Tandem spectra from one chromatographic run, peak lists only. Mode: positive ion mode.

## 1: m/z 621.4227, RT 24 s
strong (>30%): 74.097 183.162 219.028 219.056 219.058
medium (5-30%): 184.166 185.160 219.024 219.026 219.030 219.055 219.059 303.328 303.331

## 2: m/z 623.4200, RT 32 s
strong (>30%): 74.097 183.162 219.031 219.033 219.035
medium (5-30%): 147.186 154.007 184.166 185.159 303.328 303.331 317.198 517.051 519.203

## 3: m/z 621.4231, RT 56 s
strong (>30%): 74.097 183.163 216.891 216.893 216.928 216.929 216.931 303.331
medium (5-30%): 185.160 216.887 216.889 216.898 216.927 216.932

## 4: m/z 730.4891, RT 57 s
strong (>30%): 74.097 183.162 219.041 303.330
medium (5-30%): 185.160 219.039 219.044 219.069 219.070 219.073 219.075 574.311 628.502 651.399

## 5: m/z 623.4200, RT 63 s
strong (>30%): 74.097 183.162 185.159 219.054 219.055 219.084 303.330
medium (5-30%): 216.879 219.050 219.052 219.058 219.061 219.085 219.086

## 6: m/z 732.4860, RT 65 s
strong (>30%): 183.162 219.042 219.044
medium (5-30%): 74.097 80.948 185.160 189.181 219.068 219.073 219.075 219.077 303.329 303.331 398.792

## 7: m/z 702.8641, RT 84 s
strong (>30%): 80.948 82.946 90.977 96.922 206.894 216.923 256.821 354.077
medium (5-30%): 132.987 158.964 208.891 226.952 254.824 342.065

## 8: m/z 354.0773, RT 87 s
strong (>30%): 132.987 244.079
medium (5-30%): 62.982 91.058 104.009 104.993 146.019 172.035 216.024 226.069 336.067 354.077
weak (<5%): 144.040 285.010

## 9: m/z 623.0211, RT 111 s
strong (>30%): 274.988 292.999 412.984 430.994
medium (5-30%): 230.981 248.992 256.978 273.992 292.002 411.987 413.987 429.998 431.998 454.010

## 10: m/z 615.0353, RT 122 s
strong (>30%): 161.012 205.002 223.013 248.992
medium (5-30%): 143.002 186.992 215.016 218.145 218.176 267.002 311.935 317.018 404.998 423.008

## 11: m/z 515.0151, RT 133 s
strong (>30%): 254.998 269.014 340.998
medium (5-30%): 132.987 184.993 195.013 203.003 218.170 243.034 251.003 268.017 297.009 322.988 341.046

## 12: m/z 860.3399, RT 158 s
strong (>30%): 217.218 506.186
medium (5-30%): 217.220 217.222 217.223 217.225 217.226 217.227 280.090 303.330 377.143 507.190
weak (<5%): 198.077 262.080

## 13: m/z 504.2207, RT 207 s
strong (>30%): 286.151 327.178
medium (5-30%): 112.087 167.056 209.092 219.077 240.146 268.141 299.062 328.181 353.157 371.167 442.220 504.220

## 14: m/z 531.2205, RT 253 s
strong (>30%): 110.072
medium (5-30%): 218.774 218.778 218.779 319.140 322.151 332.135 350.146 531.220
weak (<5%): 86.097 156.077 218.772 304.141 306.120

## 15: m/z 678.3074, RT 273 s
strong (>30%): 678.307
medium (5-30%): 219.062 334.174 450.196 459.233 463.216 503.259 505.238 549.264 634.281
weak (<5%): 406.170 531.254 550.268 635.284

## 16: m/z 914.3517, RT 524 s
strong (>30%): 728.273 914.352
medium (5-30%): 480.182 666.261 671.251 729.276
weak (<5%): 80.918 454.181 511.203 568.224 625.246 682.267 710.262

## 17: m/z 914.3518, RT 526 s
strong (>30%): 728.272 914.352
medium (5-30%): 480.181 666.261 671.251 729.276
weak (<5%): 70.066 303.330 511.203 568.224 625.246 682.267 710.262 730.279

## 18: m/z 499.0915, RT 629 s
strong (>30%): 231.022 285.017 326.059 344.069 370.049
medium (5-30%): 70.066 159.092 219.047 219.049 277.027 313.012 342.054 352.038 481.081

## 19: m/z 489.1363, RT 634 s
strong (>30%): 249.061
medium (5-30%): 174.014 188.071 250.065 489.136
weak (<5%): 129.102 146.060 189.074 219.055 285.046 293.025 350.062 360.093 378.056

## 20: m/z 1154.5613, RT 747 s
strong (>30%): 559.322 560.325 744.410 844.380 915.453 930.489 1058.512 1059.515
medium (5-30%): 732.308 733.312 743.407 914.450 916.456 1125.555

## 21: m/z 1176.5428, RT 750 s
strong (>30%): 1146.532 1147.536 1176.543
medium (5-30%): 219.040 581.304 702.297 735.378 813.365 884.439 921.457 1018.474 1019.477 1158.533
weak (<5%): 596.221

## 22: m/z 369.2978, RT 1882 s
strong (>30%): 116.053 369.298
medium (5-30%): 75.027 93.037 117.052 134.063 219.029
weak (<5%): 91.058 117.056 118.050 219.028 285.010 306.279

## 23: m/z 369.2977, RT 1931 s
strong (>30%): 116.053 369.298
medium (5-30%): 91.058 93.037 134.063 285.010
weak (<5%): 75.027 95.086 117.053 117.056 219.049 219.051

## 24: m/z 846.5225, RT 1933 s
strong (>30%): 693.476
medium (5-30%): 303.330 694.480
weak (<5%): 77.052 90.977 216.923

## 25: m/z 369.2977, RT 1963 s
strong (>30%): 116.053 369.298
medium (5-30%): 93.037 134.063 216.959
weak (<5%): 75.027 91.058 117.053 117.056 118.050 216.966 216.967 216.969 306.279

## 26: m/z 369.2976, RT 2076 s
strong (>30%): 116.053 369.298
medium (5-30%): 93.037 117.052 134.063
weak (<5%): 75.027 91.058 117.056 118.050 285.010 303.331 306.279

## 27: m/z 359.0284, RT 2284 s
strong (>30%): 73.047 91.058 219.056 219.058 288.006
medium (5-30%): 92.057 93.055 219.055 219.061 219.086 219.089 219.090 287.007 303.331

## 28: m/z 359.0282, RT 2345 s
strong (>30%): 91.058 219.067 219.070 219.098 219.099 219.101 288.006
medium (5-30%): 73.047 92.057 93.055 219.065 287.007 303.329 303.331

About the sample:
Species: Vipera
Instrument: Q Exactive HF
Preparation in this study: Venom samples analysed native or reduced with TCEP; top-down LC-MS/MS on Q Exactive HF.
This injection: material: venom; treatment: native (not reduced)
Project: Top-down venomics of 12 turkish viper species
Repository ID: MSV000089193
